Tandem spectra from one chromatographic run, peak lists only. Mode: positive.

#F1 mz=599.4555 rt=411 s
m/z;intensidade
599.4557;11
597.4150;1
583.4301;1
582.4322;4
581.4262;12
387.3106;2
375.2084;1
349.1963;1
309.1836;1
265.1607;1
257.2371;2
256.2338;13
255.2324;100
133.0850;2
89.0591;4

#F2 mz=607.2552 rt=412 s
m/z;intensidade
607.2545;11
605.4135;26
605.3464;2
604.4113;100
603.4102;23
603.3162;1
579.2592;2
548.2401;1
547.2286;1

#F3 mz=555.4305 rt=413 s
m/z;intensidade
555.4268;4
553.3354;3
538.4532;1
538.4012;4
537.4001;19
331.1723;1
257.2364;1
256.2353;16
255.2315;100
177.1094;2
133.0864;3
89.0567;4

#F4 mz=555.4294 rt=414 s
m/z;intensidade
555.4299;5
553.3379;5
552.2689;3
539.4028;2
538.4083;5
537.3990;16
494.3131;1
433.2885;1
387.3086;2
373.2723;1
331.1768;2
257.2373;5
256.2345;20
255.2314;100
255.1765;1
243.2374;1
133.0863;3
89.0596;4

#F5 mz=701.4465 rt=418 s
m/z;intensidade
701.4449;100
698.3922;8
691.5900;7
668.9060;5
633.0601;5
579.4194;7
564.5123;7
563.5199;9
563.2897;11
547.3190;7
518.3231;6
507.3124;9
498.8733;7
475.2723;6
412.2253;7
357.2008;7
349.2047;5
262.1320;11
255.2431;7
243.1624;5
221.1365;5
218.1190;5
216.1726;6
201.1626;7
199.1269;10
198.9636;6
188.1510;6
184.0724;16
173.1273;7
171.1182;5
164.9276;5
153.9871;6
152.1172;6
144.0793;6
119.0824;7
117.0644;7

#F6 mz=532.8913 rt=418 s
m/z;intensidade
530.4199;9
529.3311;23
517.3160;7
501.2978;6
499.3791;6
446.3376;12
437.2315;6
415.2805;9
414.2624;6
400.8396;7
374.1179;8
349.2504;16
336.2533;8
295.2285;11
233.1703;18
233.1518;13
210.1133;9
204.1543;7
177.1094;10
176.1326;12
175.1331;32
175.0488;8
173.1081;7
159.1418;6
159.1113;7
153.0959;16
141.0688;10
125.0997;6
123.1182;11
117.0885;100
115.0734;14
107.0840;9
101.0914;8

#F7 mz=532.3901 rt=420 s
m/z;intensidade
530.3640;14
529.3412;9
514.1524;6
495.2543;9
493.0034;9
476.3708;6
475.3045;5
461.2474;5
440.8068;6
397.2691;6
393.2931;6
367.2746;7
359.2995;7
349.8578;13
319.1519;9
292.2142;5
291.2104;13
280.7871;7
279.7338;6
257.1003;5
253.2212;6
242.2886;5
234.1763;5
233.1770;9
226.0756;10
210.1178;5
175.1289;26
173.1232;9
159.1348;8
157.1191;7
146.1098;9
137.1287;5
118.0900;9
117.0892;100
109.1018;5
101.0947;13

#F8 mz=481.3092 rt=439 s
m/z;intensidade
481.3036;100
479.7899;3
479.3373;7
478.3954;5
455.3084;3
433.1639;4
427.3490;5
419.1138;3
401.3436;4
391.7308;4
363.2974;4
328.2902;5
286.1970;7
284.2725;5
283.2633;36
247.0138;4
239.2304;4
194.1201;6
177.1082;3
169.0385;5
135.1154;4
133.0848;11
132.0699;4
123.1127;5
89.0550;4
87.0427;11
85.1023;5

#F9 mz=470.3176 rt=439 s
m/z;intensidade
470.3159;100
468.4854;40
468.3524;28
468.3247;31
467.5397;48
455.1600;31
440.3923;38
413.3372;34
405.2945;36
376.7328;43
299.2609;57
288.2777;33
283.2606;40
254.1500;47
252.9229;55
240.1323;41
205.0871;60
173.1313;47
156.8860;36
128.1134;48
99.0450;34
83.0844;48

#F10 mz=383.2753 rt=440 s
m/z;intensidade
383.2781;100
381.2317;5
338.3613;9
285.2323;9
261.2632;7
222.7626;6
179.0924;11
177.1630;8
175.1311;10
169.1127;12
165.0880;9
147.1043;8
137.1296;8
131.0888;7
127.0238;8
121.1022;7
117.0722;13
111.0789;12

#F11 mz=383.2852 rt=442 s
m/z;intensidade
381.3337;69
365.3051;74
323.1796;86
247.1498;100
209.0745;63
205.1923;49
181.1898;60
162.1235;60
134.0851;91
132.1007;51
119.0849;69
117.0712;66

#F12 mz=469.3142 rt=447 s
m/z;intensidade
469.3127;100
467.5400;11
467.4343;5
467.2951;11
467.2312;4
466.5480;12
466.5146;6
446.2261;9
427.1778;4
417.3181;3
413.2040;9
369.3286;5
287.8099;8
262.8429;5
222.1456;4
212.1719;4
207.1341;4
205.1015;5
146.0504;5
89.0597;5

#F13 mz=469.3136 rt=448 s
m/z;intensidade
469.3134;100
467.5214;1
467.2567;3
466.5419;6
466.4961;2
466.3784;2
452.3959;2
445.2836;3
427.3433;2
411.3049;1
381.2742;2
348.3011;2
309.2781;1
288.2743;2
285.2634;1
239.1478;2
234.1764;2
230.2578;2
178.0964;3
133.0858;2

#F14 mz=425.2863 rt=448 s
m/z;intensidade
425.2831;100
418.7725;7
191.1028;5
117.0891;10
116.9919;9
87.0411;7

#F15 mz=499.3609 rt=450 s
m/z;intensidade
499.3630;100
497.3535;13
496.5407;5
496.4051;8
463.3404;6
415.2161;7
368.3891;6
321.2466;5
315.1772;8
261.2571;7
255.2264;18
244.1291;7
238.2177;8
235.1155;7
227.0871;6
215.1624;11
199.7815;5
184.0697;11
121.1039;11
117.0909;8

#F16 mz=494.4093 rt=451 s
m/z;intensidade
494.4119;11
492.5490;7
492.4844;5
488.4956;4
477.4277;7
477.3790;32
463.4201;6
439.2261;5
437.2124;5
433.6909;8
351.1957;6
284.2655;19
283.2631;100
266.8281;6
247.1254;5
219.2107;5
181.0936;6
173.0172;6
152.0981;6
127.0969;9
117.0856;4
107.0830;7
99.0818;6
98.9818;5
89.0559;9

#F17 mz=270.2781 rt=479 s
m/z;intensidade
270.2768;100
84.0891;5

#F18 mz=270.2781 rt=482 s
m/z;intensidade
270.2766;100
253.2759;7
253.0912;6
231.1045;8
184.8896;7
150.1115;6
83.0854;5

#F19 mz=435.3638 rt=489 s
m/z;intensidade
433.2918;13
419.3668;3
353.1776;2
329.2849;3
313.1768;2
312.3035;5
311.2954;19
268.1835;3
267.1786;9
247.0100;4
214.9987;2
197.0096;6
196.9689;3
195.9988;6
186.9952;3
166.9652;2
164.9795;3
147.1155;3
118.9971;3
116.9932;12
99.1177;3
98.9832;100

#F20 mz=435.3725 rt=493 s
m/z;intensidade
433.3184;10
409.1844;3
372.2674;5
367.1815;3
353.2613;4
269.2354;5
268.0689;3
267.1668;15
229.9983;3
229.0022;4
227.1282;3
217.1927;3
214.0955;4
199.9894;4
199.1959;3
198.9896;6
184.9897;4
180.9940;4
180.9795;3
164.9850;3
136.0951;4
116.9949;17
98.9831;100
81.0712;3

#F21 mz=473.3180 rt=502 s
m/z;intensidade
473.3225;66
471.3227;17
470.3944;2
447.5157;3
426.3396;3
426.2896;3
425.2919;4
419.2379;3
419.0568;7
418.2675;20
418.2221;5
417.2596;66
417.2206;7
417.1832;3
413.3565;3
402.3830;3
395.1380;3
386.7083;5
371.2456;6
364.1987;6
363.1898;4
362.2012;16
361.7454;3
361.1924;100
361.1277;4
361.0028;4
325.2901;6
306.1274;17
305.1301;63
249.0685;50
230.0934;4
183.1273;3
173.0344;4
131.0690;4
85.0982;5

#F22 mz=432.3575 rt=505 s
m/z;intensidade
432.3558;9
430.3728;9
417.3321;5
312.0348;4
217.1240;5
213.0032;11
206.1031;8
191.1053;4
190.0976;4
189.0410;8
182.9946;13
178.9052;9
166.0820;5
164.9868;5
136.0784;8
132.0983;5
129.0638;7
107.0838;6
98.9839;100

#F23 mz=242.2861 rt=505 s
m/z;intensidade
242.2833;100
226.0739;2
209.0096;2
208.8846;2
85.1021;13

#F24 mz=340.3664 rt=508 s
m/z;intensidade
338.3427;100
323.8101;5
322.3118;6
321.3181;24
304.3050;7
303.3071;12
284.3001;8
254.2189;7
235.2419;7
198.1863;5
171.1418;7
152.0639;5
143.1647;7
140.0690;5
139.1076;4
131.0687;8
125.0943;14
121.1028;9
111.0760;5
97.0993;26
95.0873;11

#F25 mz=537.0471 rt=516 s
m/z;intensidade
535.4283;6
535.3184;18
534.1536;9
503.1073;7
466.7719;7
389.2444;12
371.0853;6
370.7647;8
334.2707;7
300.2840;7
299.3046;17
299.0572;11
294.1526;11
291.1648;9
284.2367;9
283.2845;23
282.2775;100
281.2959;17
280.8790;9
262.1972;10
254.1875;10
244.1608;12
227.0501;8
223.0663;12
215.1538;15
210.0100;11
186.1215;17
181.9045;9
161.1297;7
157.0916;9
137.1112;12
121.1023;10
117.0895;23
99.0788;11
87.0431;36
81.0302;24

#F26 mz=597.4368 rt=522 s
m/z;intensidade
597.4370;100
594.6141;4
594.5886;4
568.4105;2
372.2465;3
354.2135;3
319.2262;3
311.3163;5
302.1911;2
291.1762;3
279.2708;3
244.1514;3
233.1880;4
233.1676;2
229.9216;2
215.1431;6
214.1539;3
212.1512;2
211.1552;3
206.1408;3
203.1315;5
200.1250;3
193.1006;2
175.1313;3
173.1525;6
166.0982;4
160.1202;3
119.0369;2
118.0586;3
117.0898;9
115.1132;3
115.0790;3
111.1190;3
87.0806;2
87.0424;5
81.0294;5

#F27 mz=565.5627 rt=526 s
m/z;intensidade
565.5589;71
563.3695;10
562.3616;9
562.3198;6
496.3232;5
430.2856;7
327.3424;12
313.2043;5
311.3043;10
310.3116;52
309.3358;5
308.2313;5
300.2872;10
299.3022;13
298.2799;5
297.2968;7
283.2798;11
283.2576;6
282.2792;100
281.2973;8
281.2747;6
273.2605;5
268.8207;6
265.3107;9
262.2511;5
244.7412;8
237.0791;7
228.1849;5
175.1328;8
150.0951;5
144.0916;6
137.1052;13
117.0872;17
115.0734;5
89.0590;7
87.0428;5

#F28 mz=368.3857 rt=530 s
m/z;intensidade
368.3907;100
366.1899;5
366.1288;4
351.1690;6
349.3087;11
295.1227;4
284.2927;5
268.9852;5
265.2297;6
256.2664;4
243.2496;7
228.2323;5
208.2056;6
200.1996;22
192.9752;6
186.2226;4
183.1859;8
133.0453;5
97.1010;6
86.1033;8

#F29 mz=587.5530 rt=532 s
m/z;intensidade
587.5469;100
585.9124;13
585.5649;4
585.3914;4
543.3885;7
539.2940;5
534.2125;4
509.3259;5
474.3033;5
449.3771;5
443.2571;6
429.9057;6
363.1732;6
355.2640;5
351.9662;8
334.2426;12
310.3024;4
297.1482;6
245.9352;4
233.1724;4
215.1607;9
212.0734;4
210.9919;6
210.9136;4
199.1333;5
193.1470;10
177.1603;5
169.0031;4
153.0705;11
148.0850;7
139.1003;9
135.1208;8
121.0999;5
117.0547;5
115.0751;5
108.0848;7

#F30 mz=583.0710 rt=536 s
m/z;intensidade
581.3107;45
576.0188;34
563.5410;59
558.0093;58
557.8809;36
554.3798;45
545.8672;42
545.3723;53
457.2896;41
429.2740;47
389.1888;36
331.0829;42
325.3146;45
311.2861;42
302.2017;50
292.2177;50
286.8612;69
282.2788;100
280.2635;39
269.9385;48
269.2586;38
244.1626;53
221.1390;42
217.1454;44
215.1539;48
194.2030;39
186.1251;52
157.1266;58
147.1140;70
133.0887;41
117.0937;41
108.0855;42
101.0945;58
99.0777;67
87.0396;55
81.0300;44

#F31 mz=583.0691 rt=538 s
m/z;intensidade
580.4722;34
570.4114;45
555.4228;31
554.3849;34
525.8537;34
525.4678;32
458.3048;36
371.2387;32
331.7234;38
331.2235;38
311.9446;28
304.1765;28
302.2264;41
297.3368;30
292.2324;36
283.1767;28
279.2738;35
277.1970;32
248.1614;32
234.1818;32
233.1768;35
226.1130;31
222.2020;35
215.1501;66
183.1498;42
175.1362;40
157.1268;38
148.0952;38
138.0566;34
137.1211;39
126.0959;33
118.0957;30
117.0906;53
103.0374;30
87.0450;30
81.0317;100

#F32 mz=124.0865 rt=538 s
m/z;intensidade
124.1194;2
124.0859;100
124.0435;6
123.1102;3
123.0891;10

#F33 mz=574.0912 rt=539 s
m/z;intensidade
572.4357;14
571.1359;9
570.7148;11
557.3599;9
367.2882;11
333.2176;9
333.1925;11
314.1931;17
311.3041;10
291.2278;20
262.1920;21
256.1708;10
251.1795;9
247.0163;9
244.1681;19
233.1735;28
221.1554;11
215.1400;16
206.9165;8
196.9135;10
191.1067;10
186.1223;23
177.0589;10
175.1323;100
166.1324;10
163.1485;10
157.1046;10
131.0573;10
124.1187;11
121.0611;15
118.0951;11
117.0890;48
115.0764;8
111.9814;17
81.0315;41
75.0368;10

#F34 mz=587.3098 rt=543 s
m/z;intensidade
587.3013;58
585.4173;31
581.9697;29
574.3967;28
572.4068;31
572.3515;26
553.0289;28
532.2390;42
531.2444;100
531.1851;35
487.3396;28
476.1902;73
475.1824;44
447.2853;28
437.2859;60
398.2882;27
371.2465;28
363.0577;26
353.2665;48
349.2555;57
317.1190;28
282.1899;34
276.8354;26
274.0965;28
259.1317;28
233.1696;64
199.1678;44
179.9878;26
174.1382;28
173.0986;27
160.1081;30
157.1049;56
155.1108;28
118.0811;27
117.0902;90
101.0617;33

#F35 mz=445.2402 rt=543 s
m/z;intensidade
445.2404;100
443.3329;44
443.2921;14
443.2614;7
431.0858;7
430.0918;7
405.3047;7
403.2609;6
399.2321;6
385.1415;8
367.2741;11
353.2181;8
306.1800;10
260.8864;6
243.2100;6
180.0343;6
165.9431;5
155.1047;5
151.0768;8
149.0200;7
137.0577;9
83.0829;9
81.0692;12

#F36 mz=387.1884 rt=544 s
m/z;intensidade
385.3380;10
385.2564;100
385.1625;15
367.3385;10
344.1825;13
341.1922;13
340.3575;10
339.3306;15
338.3530;14
328.1783;14
322.8268;13
312.2138;14
226.0433;18
223.0576;16
209.0081;15
139.0742;24
123.1157;16

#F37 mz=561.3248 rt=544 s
m/z;intensidade
561.3290;17
559.4672;4
559.3820;33
558.5906;2
546.4971;3
515.3271;6
503.3393;5
457.2863;2
457.2561;2
435.3759;2
401.2626;3
392.0100;2
391.2045;3
328.3416;3
327.3366;14
327.2585;3
311.3210;6
310.3090;97
309.3234;15
300.3087;4
299.3102;6
285.0635;2
283.2873;4
282.2778;100
281.2925;12
223.1675;3
221.8932;3
175.1348;4
159.1168;3
137.1005;2
124.0868;15
117.0905;3
110.1073;2
103.0746;2
99.0819;7
87.0435;7

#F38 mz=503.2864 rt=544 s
m/z;intensidade
503.2834;100
501.3641;17
500.4016;15
485.3429;6
468.2603;8
462.1460;7
457.2747;5
457.2377;6
431.3506;6
415.0393;8
381.1665;6
344.1770;6
252.2869;7
183.1778;6
175.1317;10
167.9243;5
117.0909;6

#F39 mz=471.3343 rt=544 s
m/z;intensidade
471.3278;100
469.5518;6
469.4677;8
469.3016;5
469.1934;7
468.3241;6
464.8349;5
455.3415;8
453.2292;7
445.2418;5
433.4388;6
431.3486;6
419.2341;8
347.2023;5
207.0978;5
153.0015;7
109.1065;8

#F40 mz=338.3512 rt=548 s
m/z;intensidade
304.3061;34
303.3050;80
295.0541;30
233.0803;34
212.2379;66
202.1269;48
191.1761;45
177.1228;46
163.1444;100
140.0745;50
139.1073;36
125.1337;43
125.0972;45
115.0900;79
111.1175;39
97.0841;54
95.0850;54
85.0998;57
83.0783;36

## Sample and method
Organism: Homo sapiens
Instrument: maXis impact HD
Extract: 90% ethanol-water
Material: stool (fecal swab)
Method: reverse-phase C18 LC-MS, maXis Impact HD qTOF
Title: American Gut Phase 1 - Metabolomics
Tags: human, stool, fecal, metabolome
Accession: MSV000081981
